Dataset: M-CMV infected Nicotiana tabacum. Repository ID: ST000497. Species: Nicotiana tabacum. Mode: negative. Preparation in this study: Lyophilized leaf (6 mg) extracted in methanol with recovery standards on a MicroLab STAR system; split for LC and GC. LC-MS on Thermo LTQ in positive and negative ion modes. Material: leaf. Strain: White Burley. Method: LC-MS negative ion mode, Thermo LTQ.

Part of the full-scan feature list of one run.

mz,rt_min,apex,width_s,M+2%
92.4,4.18,1.6e4,4,-
155.2,4.18,1.1e4,3,-
349.1,4.18,1.1e4,2,8
654.4,4.18,6.4e3,2,-
803.4,4.21,9.6e3,4,-
321.2,4.23,7.4e3,2,-
333.3,4.25,6.7e3,2,-
329.3,4.29,2.1e4,2,-
835.4,4.29,1.2e4,2,14
967.3,4.31,6.0e3,2,22
329.3,4.40,4.7e5,2,3
351.3,4.40,1.0e4,2,-
413.0,4.40,5.9e3,2,-
803.5,4.43,2.1e5,2,13
825.5,4.43,1.1e4,2,18
401.3,4.43,7.3e3,3,-
327.3,4.45,7.1e3,2,-
329.3,4.46,5.2e4,2,-
353.3,4.46,6.1e3,2,-
456.4,4.52,1.4e4,2,9
311.2,4.54,2.9e4,2,5
309.3,4.55,6.2e3,4,-
329.3,4.57,1.6e4,2,-
325.3,4.57,1.1e4,2,-
522.9,4.57,6.4e3,2,-
349.2,4.57,5.9e3,2,-
579.4,4.63,8.3e3,2,-
309.2,4.67,2.0e4,3,-
174.2,4.68,5.9e3,2,-
555.3,4.69,6.2e3,2,-
699.0,4.70,6.7e3,2,-
715.1,4.74,2.5e4,2,9
92.2,4.75,7.3e3,4,-
293.1,4.77,2.7e5,2,3
377.0,4.77,1.1e4,3,8
587.0,4.77,9.7e3,1,16
569.1,4.77,9.7e3,2,7
305.2,4.78,6.9e3,2,-
309.2,4.80,2.9e4,7,-
83.0,4.81,7.2e3,129,-
447.3,4.83,1.2e4,2,8
311.2,4.85,1.0e4,2,-
124.0,4.87,8.8e4,2,-
146.0,4.87,8.1e3,57,-
144.3,4.88,6.7e3,5,-
483.0,4.89,2.2e4,2,7
505.3,4.89,7.2e3,2,9
197.1,4.90,5.5e4,2,-
311.3,4.90,1.4e4,2,-
310.3,4.90,1.1e4,2,-
325.2,4.90,7.9e3,2,-
423.4,4.90,6.8e3,1,-
315.3,4.91,6.1e3,2,-
307.3,4.94,7.9e3,2,-
92.3,4.95,1.3e4,15,-
291.3,4.95,8.4e3,2,-
277.2,4.95,8.1e3,2,-
309.2,4.96,6.8e4,3,-
263.2,4.96,1.9e4,2,-
265.1,4.98,3.3e4,2,-
569.4,4.98,6.3e3,1,-
190.2,4.99,9.7e5,2,1
189.3,4.99,1.8e5,1,-
226.2,4.99,2.0e4,2,-
291.2,5.00,4.5e4,1,-
307.2,5.00,5.8e3,2,-
699.1,5.01,9.1e3,2,-
228.9,5.01,5.9e3,46,-
171.1,5.01,1.2e4,3,-
309.3,5.03,2.4e4,3,-
505.4,5.03,9.7e3,3,-
292.1,5.04,1.2e4,1,-
221.2,5.04,6.1e3,2,-
337.2,5.05,1.7e4,3,15
307.3,5.05,1.3e4,1,-
428.8,5.05,8.3e3,2,-
250.2,5.05,8.3e3,2,-
311.3,5.05,4.1e4,6,-
277.2,5.06,1.1e4,2,-
183.1,5.08,6.5e3,37,-
447.3,5.09,1.4e4,2,18
437.4,5.09,1.0e4,2,-
483.3,5.09,8.1e3,3,-
267.3,5.10,7.9e3,2,-
365.3,5.11,2.8e4,2,9
194.1,5.13,9.4e3,3,-
293.2,5.13,2.5e5,2,3
291.3,5.13,1.5e5,2,-
313.3,5.14,1.4e4,3,-
315.3,5.15,2.1e4,2,-
277.3,5.15,1.5e4,2,-
309.3,5.15,1.3e4,2,-
699.2,5.15,1.0e4,2,10
607.2,5.16,1.5e4,2,10
315.3,5.19,2.5e4,2,18
381.3,5.19,1.1e4,2,-
593.2,5.20,1.2e4,2,-
321.3,5.20,6.7e4,2,6
263.3,5.20,1.6e4,3,20
635.2,5.20,1.2e4,2,-
295.4,5.21,9.4e4,2,-
293.3,5.21,6.8e4,2,-
456.7,5.21,4.6e4,2,-
413.0,5.21,1.6e4,2,-
193.3,5.21,7.7e3,2,-
311.4,5.22,1.1e4,3,-
383.3,5.22,9.8e3,2,-
277.3,5.22,8.0e3,2,-
775.5,5.22,6.4e3,2,29
633.2,5.23,2.6e4,2,-
399.0,5.23,9.1e3,6,-
819.7,5.23,8.7e3,13,-
319.2,5.23,1.4e4,2,-
621.2,5.24,1.6e5,2,7
222.4,5.24,1.2e4,2,-
596.5,5.24,7.2e3,2,9
92.3,5.25,1.1e4,15,-
199.1,5.26,1.1e5,2,3
699.2,5.26,3.3e4,2,9
315.2,5.26,1.9e4,2,-
323.3,5.26,6.5e3,2,-
385.4,5.27,6.9e3,2,-
277.3,5.29,5.4e4,2,-
338.9,5.29,1.5e4,2,-
593.2,5.29,1.5e4,3,-
307.4,5.29,1.2e4,2,-
579.1,5.29,8.6e3,2,-
249.3,5.29,1.3e5,2,3
663.1,5.29,1.7e4,2,11
711.6,5.29,7.8e3,11,-
265.3,5.30,1.8e5,2,5
297.3,5.30,7.9e4,3,-
327.0,5.30,5.8e4,1,-
299.3,5.30,2.7e4,2,-
358.9,5.30,2.1e4,2,12
900.2,5.30,9.2e3,2,-
321.3,5.31,2.6e4,2,-
901.0,5.31,2.6e4,2,16
932.9,5.31,1.0e4,2,-
291.3,5.31,8.3e3,3,-
365.4,5.31,6.7e3,2,-
635.2,5.32,4.2e5,2,8
551.2,5.32,7.9e3,2,-
356.6,5.32,6.7e3,3,-
355.4,5.32,1.7e4,4,-
238.5,5.32,6.7e3,3,-
243.2,5.32,5.7e3,4,-
815.7,5.33,1.4e5,11,-
817.7,5.33,6.4e4,12,-
598.1,5.33,1.0e4,3,-
584.2,5.33,9.4e3,3,-
213.1,5.34,5.6e6,2,1
913.4,5.34,2.7e4,11,-
428.1,5.34,2.5e4,1,-
259.0,5.34,1.0e4,1,-
293.3,5.34,2.5e4,2,-
912.8,5.34,6.6e3,6,-
299.3,5.35,6.4e4,2,-
593.1,5.35,2.5e4,2,-
678.2,5.36,1.3e4,2,-
263.4,5.36,7.0e3,3,-
311.3,5.37,1.7e5,2,8
373.0,5.37,7.1e4,2,11
309.3,5.37,1.1e4,2,-
676.6,5.37,8.5e3,2,-
372.3,5.37,1.4e4,2,-
642.9,5.37,1.2e4,2,-
251.4,5.37,8.2e3,4,-
235.3,5.37,8.2e3,2,-
395.1,5.37,7.1e3,2,-
321.3,5.39,1.2e4,3,-
481.5,5.39,6.7e3,2,-
254.4,5.40,1.8e6,1,2
509.5,5.40,2.5e4,1,-
353.3,5.40,9.3e3,2,-
431.4,5.40,6.6e3,3,-
239.3,5.40,6.5e3,3,-
271.3,5.40,5.6e3,2,-
253.6,5.40,5.2e5,2,-
252.7,5.40,9.0e4,2,-
508.6,5.40,1.7e4,1,-
685.6,5.40,1.3e4,4,-
505.4,5.40,1.1e4,2,-
507.6,5.40,8.4e3,2,-
506.5,5.40,7.0e3,13,-
456.8,5.40,6.6e3,6,-
754.4,5.41,6.5e3,13,-
227.2,5.42,1.3e5,2,4
634.8,5.42,1.3e4,11,-
295.4,5.42,7.4e3,3,-
277.3,5.42,1.6e5,2,-
221.3,5.42,1.1e4,2,-
657.1,5.43,1.1e4,4,-
957.4,5.43,1.1e4,12,-
172.4,5.43,6.7e3,17,-
663.0,5.43,6.2e3,3,-
409.2,5.43,6.0e3,3,-
325.4,5.44,2.0e5,2,8
386.9,5.44,8.2e4,2,11
656.8,5.44,1.9e4,4,-
670.5,5.44,9.0e3,3,-
655.8,5.44,6.4e3,4,-
659.1,5.44,6.0e3,8,-
669.5,5.44,6.0e3,7,-
771.0,5.44,5.9e3,3,-
293.3,5.45,1.8e4,2,-
753.4,5.45,1.0e4,13,-
759.1,5.45,6.6e3,3,-
751.3,5.45,5.7e3,3,-
459.6,5.46,1.2e4,8,-
392.9,5.46,1.2e4,10,-
244.3,5.46,1.1e4,3,-
373.4,5.46,1.0e4,8,-
262.4,5.46,8.0e3,2,-
645.0,5.46,7.7e3,3,-
958.4,5.46,7.2e3,10,-
485.3,5.46,7.2e3,3,-
935.4,5.47,5.0e5,6,18
301.4,5.47,3.0e4,2,-
775.3,5.47,2.5e4,6,-
242.3,5.47,2.2e4,3,-
157.1,5.47,1.8e4,3,-
253.3,5.47,5.5e4,3,-
271.4,5.47,2.2e4,2,-
653.5,5.47,5.9e3,4,-
645.8,5.48,3.0e4,11,-
433.5,5.48,1.4e4,2,18
269.4,5.48,1.3e4,5,-
481.4,5.49,1.2e5,1,-
777.5,5.49,5.7e3,6,-
241.3,5.49,5.6e4,2,-
343.3,5.49,9.9e3,3,-
279.3,5.50,1.0e5,1,-
339.4,5.50,9.1e4,2,9
400.9,5.50,3.8e4,2,-
659.7,5.50,2.0e4,18,-
291.4,5.50,1.1e4,2,-
670.9,5.50,1.1e4,3,-
248.3,5.50,9.5e3,1,-
479.4,5.50,6.9e3,3,-
483.4,5.51,2.0e4,3,-
951.4,5.51,1.5e4,4,-
779.6,5.51,1.3e4,6,-
675.4,5.52,2.1e4,2,-
495.4,5.52,1.1e4,2,-
205.2,5.52,5.0e4,2,-
485.5,5.53,8.8e3,2,-
329.4,5.53,6.2e3,15,-
331.4,5.54,3.2e5,22,8
305.3,5.54,3.2e5,2,3
759.7,5.54,4.2e4,9,-
406.6,5.54,1.6e4,10,-
773.4,5.54,1.3e4,6,-
774.5,5.54,1.0e4,6,-
357.0,5.54,8.2e3,4,-
621.8,5.54,8.1e3,15,-
861.7,5.54,5.7e3,4,-
861.3,5.54,6.6e3,14,-
941.6,5.54,6.5e3,12,-
477.4,5.54,5.6e3,3,-
675.4,5.55,2.5e4,2,-
483.4,5.55,2.3e4,2,-
409.4,5.55,9.0e3,3,-
267.4,5.55,7.6e3,3,-
286.6,5.56,4.1e4,2,-
285.5,5.56,1.0e4,2,-
915.5,5.56,9.0e3,9,-
860.8,5.56,6.7e3,6,-
683.5,5.57,2.3e4,5,-
301.3,5.57,7.0e3,2,-
762.8,5.57,6.5e3,17,-
396.4,5.57,1.1e4,2,-
817.6,5.57,5.9e3,3,-
255.3,5.58,1.1e6,2,2
473.5,5.58,3.4e5,2,6
534.9,5.58,1.6e5,2,4
804.9,5.58,2.3e4,2,13
919.5,5.58,1.6e4,2,-
918.3,5.58,1.3e4,2,-
818.6,5.58,1.1e4,2,26
875.7,5.58,9.8e3,44,-
803.7,5.58,7.8e3,3,-
917.5,5.58,6.2e3,2,-
887.2,5.59,1.3e4,17,-
876.7,5.59,9.4e3,2,-
112.0,5.59,4.9e4,133,-
684.6,5.59,1.0e4,5,-
513.3,5.59,9.9e3,2,-
847.5,5.59,7.2e3,6,-
495.4,5.60,9.7e3,3,-
841.7,5.60,8.0e3,5,-
703.5,5.60,7.8e3,4,-
758.6,5.61,6.9e3,5,-
352.5,5.61,6.8e3,2,-
281.3,5.62,2.1e5,2,-
731.6,5.62,6.6e3,4,-
172.5,5.63,8.2e3,9,-
831.7,5.65,6.6e4,6,-
687.6,5.65,3.1e4,3,15
339.5,5.65,1.1e4,3,-
513.3,5.65,8.4e3,2,-
443.4,5.65,6.7e3,3,-
263.4,5.65,5.9e3,3,-
833.7,5.65,1.1e5,6,-
349.2,5.65,3.1e4,2,-
411.7,5.65,1.2e4,5,-
843.7,5.65,9.4e3,6,-
302.6,5.65,8.9e3,2,-
348.5,5.65,8.9e3,5,-
299.4,5.65,8.8e3,2,-
367.5,5.65,8.7e3,4,-
707.6,5.65,6.4e3,6,-
886.7,5.65,5.7e3,4,-
219.2,5.66,8.6e4,2,3
92.1,5.66,1.1e4,26,-
369.6,5.66,5.8e3,3,-
412.0,5.67,1.6e4,2,-
397.5,5.67,6.7e3,2,-
336.5,5.67,2.7e4,4,-
269.4,5.68,2.5e4,2,-
398.3,5.68,7.1e3,5,-
847.1,5.68,5.8e3,4,-
709.6,5.70,1.9e4,7,-
400.0,5.70,1.5e4,3,-
356.5,5.70,1.4e4,4,-
644.9,5.70,7.7e3,7,-
888.2,5.70,7.0e3,17,-
872.9,5.70,9.0e3,3,-
839.7,5.72,2.3e4,4,-
685.6,5.72,6.6e3,3,-
499.6,5.72,5.7e3,2,-
859.0,5.73,5.9e3,6,-
339.5,5.75,8.6e4,3,4
874.7,5.75,1.7e4,47,-
184.1,5.76,1.4e4,116,-
860.8,5.76,7.2e3,6,-
595.4,5.76,6.2e3,3,-
318.7,5.77,1.7e6,2,2
179.0,5.77,4.4e4,109,-
637.0,5.77,4.1e4,2,-
637.6,5.77,3.4e4,2,12
185.1,5.77,2.2e4,88,-
635.8,5.77,1.3e4,2,-
664.6,5.77,8.5e3,4,-
663.7,5.77,7.9e3,3,-
650.8,5.77,5.9e3,3,-
317.8,5.78,5.6e5,2,-
316.9,5.78,7.4e4,2,-
636.5,5.78,2.0e4,3,-
676.4,5.78,2.0e4,2,-
764.5,5.78,8.2e3,3,-
452.4,5.78,7.1e3,2,-
792.7,5.78,6.5e3,5,-
859.6,5.79,1.0e4,5,-
283.4,5.81,8.6e5,5,-
186.1,5.81,3.6e4,80,-
743.6,5.81,3.6e4,6,-
641.0,5.82,3.0e4,3,12
791.6,5.82,1.5e4,8,-
172.4,5.82,6.7e3,7,-
419.3,5.83,9.4e3,2,-
404.5,5.83,3.3e4,11,-
872.9,5.83,1.2e4,3,-
355.0,5.83,9.7e3,4,-
397.6,5.83,8.6e3,4,-
106.3,5.83,8.5e3,8,-
428.9,5.83,7.5e3,4,-
399.4,5.84,7.9e4,2,-
789.4,5.84,4.3e4,6,-
418.8,5.84,3.2e4,3,13
375.2,5.84,2.0e4,3,-
689.0,5.84,1.6e4,3,-
417.5,5.84,1.5e4,4,-
802.9,5.84,1.2e4,3,-
400.9,5.85,2.8e6,3,-
357.1,5.85,1.6e6,3,3
715.2,5.85,4.8e5,3,17
356.5,5.85,3.2e5,4,-
135.0,5.85,1.8e5,3,4
760.7,5.85,2.8e4,9,-
703.0,5.85,2.6e4,3,-
418.3,5.85,2.3e4,3,-
398.6,5.85,2.0e4,4,-
285.5,5.85,1.8e4,4,-
393.2,5.85,1.7e4,3,26
419.7,5.85,1.6e4,2,-
704.3,5.85,1.4e4,3,-
671.4,5.85,1.2e4,3,-
829.7,5.85,9.6e3,3,-
396.9,5.85,7.1e3,2,-
91.0,5.86,1.3e5,3,-
714.6,5.86,9.3e4,3,-
167.1,5.86,1.2e4,3,-
803.4,5.86,1.1e4,3,-
433.8,5.86,9.6e3,3,-
916.3,5.86,9.0e3,2,-
430.1,5.86,8.9e3,2,-
918.2,5.86,8.9e3,3,-
431.2,5.86,8.8e3,3,-
377.4,5.86,8.3e3,2,-
